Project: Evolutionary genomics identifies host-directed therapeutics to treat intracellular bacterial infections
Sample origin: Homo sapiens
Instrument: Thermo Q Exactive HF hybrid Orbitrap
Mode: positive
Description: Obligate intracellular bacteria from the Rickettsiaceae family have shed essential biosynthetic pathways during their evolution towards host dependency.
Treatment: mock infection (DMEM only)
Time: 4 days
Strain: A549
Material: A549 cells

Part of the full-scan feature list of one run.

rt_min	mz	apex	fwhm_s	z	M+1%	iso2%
3.63	580.434	1.5e6	3	1	36	6
3.65	368.425	6.0e6	3	1	27	4
3.65	758.569	9.2e5	11	-	-	-
3.65	508.377	7.5e5	3	1	32	-
3.65	628.432	7.8e5	4	1	41	7
3.65	510.452	7.6e5	3	1	28	-
3.66	606.450	5.9e6	4	1	38	8
3.66	748.585	2.2e6	4	1	46	11
3.66	749.552	1.4e6	6	-	-	-
3.67	760.585	1.8e6	7	-	-	-
3.69	784.513	9.4e5	3	1	45	-
3.70	538.387	1.5e6	3	1	31	7
3.72	647.512	6.0e6	3	1	36	8
3.72	911.481	1.4e6	4	1	61	20
3.72	772.548	8.5e5	18	1	59	-
3.73	632.465	6.3e6	3	1	38	9
3.73	889.499	5.3e6	3	1	51	18
3.73	385.273	5.0e6	3	1	26	3
3.73	564.402	2.9e6	4	1	31	8
3.73	867.517	2.3e6	3	1	53	17
3.73	683.313	1.3e6	3	1	31	-
3.73	968.637	9.8e5	3	1	64	24
3.73	954.622	9.3e5	3	1	64	19
3.75	722.533	1.7e6	3	1	49	11
3.75	610.408	7.5e5	3	1	36	-
3.76	810.528	7.3e6	6	1	47	14
3.76	793.501	9.4e5	6	1	59	14
3.77	815.483	2.2e6	6	1	47	-
3.77	702.214	1.2e6	3	1	59	50
3.77	837.465	8.2e5	6	1	60	21
3.78	734.569	2.8e6	4	1	47	-
3.78	786.600	2.0e6	3	1	52	15
3.79	338.341	1.0e7	3	1	22	3
3.79	675.676	4.7e6	3	1	53	11
3.79	736.584	3.0e6	3	1	44	10
3.79	536.444	2.2e6	3	1	32	5
3.79	360.323	2.1e6	3	1	28	-
3.80	758.569	2.1e6	3	1	45	-
3.80	311.258	1.4e6	6	1	21	-
3.80	236.168	9.5e5	4	1	14	-
3.81	760.585	8.7e6	3	1	45	-
3.81	695.510	2.5e6	3	1	46	8
3.81	564.439	2.3e6	3	1	35	-
3.81	782.567	1.5e6	3	1	56	-
3.81	700.491	9.2e5	18	1	50	-
3.81	441.297	8.9e5	12	1	29	-
3.81	810.597	7.5e5	8	1	53	-
3.81	650.476	4.7e6	4	1	34	7
3.81	762.564	1.1e6	3	1	50	12
3.84	784.583	1.5e6	6	1	48	-
3.84	750.562	1.1e6	7	-	-	-
3.85	762.600	9.1e6	4	1	47	12
3.85	886.559	1.2e6	3	1	59	18
3.85	736.513	1.1e6	7	1	50	12
3.85	722.534	7.5e5	4	1	46	14
3.87	776.579	4.8e6	5	1	47	13
3.87	566.454	8.4e6	4	1	34	7
3.87	860.543	2.1e6	4	1	56	-
3.88	836.543	8.8e6	4	1	51	15
3.88	862.557	1.2e6	3	1	48	24
3.88	863.481	8.9e5	4	1	44	-
3.88	520.436	8.2e5	16	-	-	-
3.89	841.499	2.3e6	4	1	56	20
3.89	819.517	1.1e6	4	1	53	12
3.89	806.554	2.0e6	4	1	43	10
3.89	436.415	1.6e6	3	1	30	-
3.89	337.273	1.1e6	8	1	27	-
3.89	592.470	9.7e5	3	1	38	9
3.90	748.549	3.7e6	8	1	44	-
3.90	620.465	8.5e5	3	1	40	-
3.90	700.442	7.5e5	6	1	47	-
3.92	384.383	2.7e6	4	1	27	5
3.92	698.473	9.2e5	7	-	-	-
3.92	522.392	2.2e6	4	1	27	-
3.96	824.530	2.2e6	5	1	48	13
3.96	547.472	1.0e6	5	1	42	-
3.97	750.563	2.2e6	4	1	47	11
3.97	763.603	1.8e6	4	1	26	-
3.98	661.528	7.5e6	3	1	42	8
3.98	387.289	7.3e5	4	1	34	-
3.98	886.559	8.4e6	4	1	56	19
3.98	762.529	1.9e6	9	1	47	-
3.98	891.514	1.7e6	4	1	60	20
3.98	419.315	1.5e6	16	1	28	-
3.98	385.273	1.1e6	4	1	29	-
3.98	869.531	7.4e5	3	1	60	22
3.99	802.595	2.3e6	5	1	46	-
3.99	506.420	7.8e5	16	-	-	-
4.00	786.600	1.5e6	5	1	62	-
4.00	699.544	9.6e5	4	1	40	11
4.00	784.548	1.1e6	3	1	56	-
4.00	867.514	8.4e5	3	1	54	-
4.00	706.465	7.3e5	7	1	33	-
4.01	862.559	4.0e6	4	1	53	15
4.01	874.544	9.1e5	4	1	57	21
4.02	774.280	9.8e5	4	1	32	-
4.03	436.415	2.3e6	3	1	28	5
4.03	494.468	1.0e6	3	1	35	-
4.03	523.519	8.9e5	3	1	41	-
4.03	537.535	8.6e5	3	1	38	-
4.03	536.504	8.2e5	6	-	-	-
4.04	788.615	2.8e6	5	1	48	16
4.04	750.564	1.7e6	4	1	45	-
4.04	834.632	7.4e5	3	1	43	-
4.05	798.562	3.7e6	3	1	50	-
4.05	772.550	9.9e5	4	1	54	-
4.06	724.489	2.7e6	8	1	48	-
4.06	698.473	9.7e5	4	1	35	-
4.06	788.544	2.2e6	12	1	47	16
4.06	719.570	1.4e6	6	1	46	-
4.06	664.491	9.0e5	4	1	35	9
4.08	774.564	3.5e6	6	1	47	-
4.08	687.543	2.2e6	4	1	44	10
4.08	780.539	1.6e6	4	1	44	12
4.09	691.539	1.1e6	4	1	41	-
4.09	874.550	8.2e5	4	-	-	-
4.10	817.498	1.7e6	4	1	54	-
4.11	812.543	7.8e6	3	1	48	-
4.11	795.516	1.3e6	3	1	49	12
4.11	313.273	9.6e5	4	1	25	-
4.11	736.512	8.5e5	4	1	39	-
4.11	708.554	7.3e5	4	1	44	-
4.11	713.361	7.3e5	4	1	36	-
4.12	888.575	1.2e6	4	1	69	24
4.12	752.522	6.6e6	6	1	46	-
4.13	711.344	1.8e6	5	1	36	-
4.15	1356.799	4.6e6	3	1	72	34
4.15	1373.826	3.4e6	3	1	77	29
4.15	1378.781	3.2e6	3	1	75	31
4.15	538.483	1.9e6	4	1	41	-
4.15	760.555	1.5e6	8	-	-	-
4.15	512.467	1.4e6	4	1	32	-
4.15	732.481	1.3e6	12	1	45	-
4.16	580.470	3.0e6	3	1	33	9
4.17	800.579	2.3e6	11	1	55	-
4.17	812.614	1.1e6	6	1	55	-
4.18	717.554	7.3e6	3	1	46	9
4.18	738.528	2.4e6	4	1	47	43
4.18	762.600	1.9e6	6	1	47	-
4.18	721.501	1.3e6	4	1	49	-
4.19	339.289	8.3e6	4	1	23	-
4.19	821.532	7.7e6	4	1	48	13
4.19	385.273	7.4e6	4	1	25	4
4.19	780.540	7.2e6	4	1	39	6
4.19	843.514	4.5e6	4	1	52	14
4.19	908.637	2.8e6	4	1	48	17
4.19	922.652	2.7e6	4	1	49	17
4.19	1549.046	2.4e6	3	1	100	51
4.19	866.590	2.1e6	4	1	43	14
4.19	803.521	1.6e6	4	-	-	-
4.19	942.606	1.1e6	4	1	59	-
4.19	814.630	1.1e6	4	1	70	-
4.19	879.585	9.8e5	3	1	49	-
4.20	764.614	2.0e6	4	1	45	18
4.20	734.568	1.6e6	4	1	63	-
4.20	700.491	1.4e6	4	1	36	-
4.20	1523.030	1.2e6	4	1	90	43
4.20	786.602	1.1e6	3	-	-	-
4.20	776.232	8.2e5	4	1	68	56
4.21	1175.701	1.7e6	4	1	71	28
4.21	1170.747	1.5e6	3	1	61	26
4.21	520.509	1.1e6	80	-	-	-
4.21	569.514	1.1e6	3	1	51	-
4.21	705.516	1.1e6	5	-	-	-
4.21	788.616	4.0e6	7	1	51	-
4.21	712.526	2.7e6	3	1	51	-
4.21	732.555	1.2e6	7	-	-	-
4.22	348.201	1.7e6	93	-	-	-
4.22	660.496	1.3e6	7	-	-	-
4.23	690.506	1.0e7	6	1	43	10
4.23	807.557	1.9e6	11	-	-	-
4.23	1496.065	1.6e6	3	1	93	40
4.23	828.611	1.5e6	4	1	55	-
4.23	1518.049	1.2e6	2	1	82	44
4.24	329.005	8.4e5	9	-	-	-
4.24	746.533	8.3e5	7	-	-	-
4.24	733.597	1.9e6	4	1	45	-
4.24	675.870	1.7e6	4	-	-	-
4.24	1377.043	1.6e6	3	1	100	-
4.24	676.601	1.2e6	3	-	-	-
4.25	1350.079	7.7e6	3	1	82	37
4.25	778.591	3.3e6	7	1	57	-
4.25	675.235	1.4e6	4	-	-	-
4.25	1422.052	1.2e6	4	1	112	58
4.25	1430.020	8.2e5	5	1	120	-
4.26	662.511	4.4e6	8	1	54	14
4.26	1403.059	3.9e6	3	1	78	33
4.26	592.434	2.0e6	5	-	-	-
4.26	808.584	9.8e5	6	1	56	-
4.26	713.498	9.1e5	4	-	-	-
4.26	311.258	2.2e6	9	-	-	-
4.26	786.571	1.8e6	10	1	55	-
4.26	726.507	1.6e6	22	1	46	-
4.26	828.553	1.2e6	4	-	-	-
4.26	1453.072	8.2e5	3	-	-	-
4.27	566.418	5.7e6	4	1	41	9
4.27	750.505	2.7e6	9	1	45	-
4.27	847.548	1.4e6	3	-	-	-
4.27	1444.034	1.0e6	4	1	92	-
4.27	686.511	7.6e5	7	-	-	-
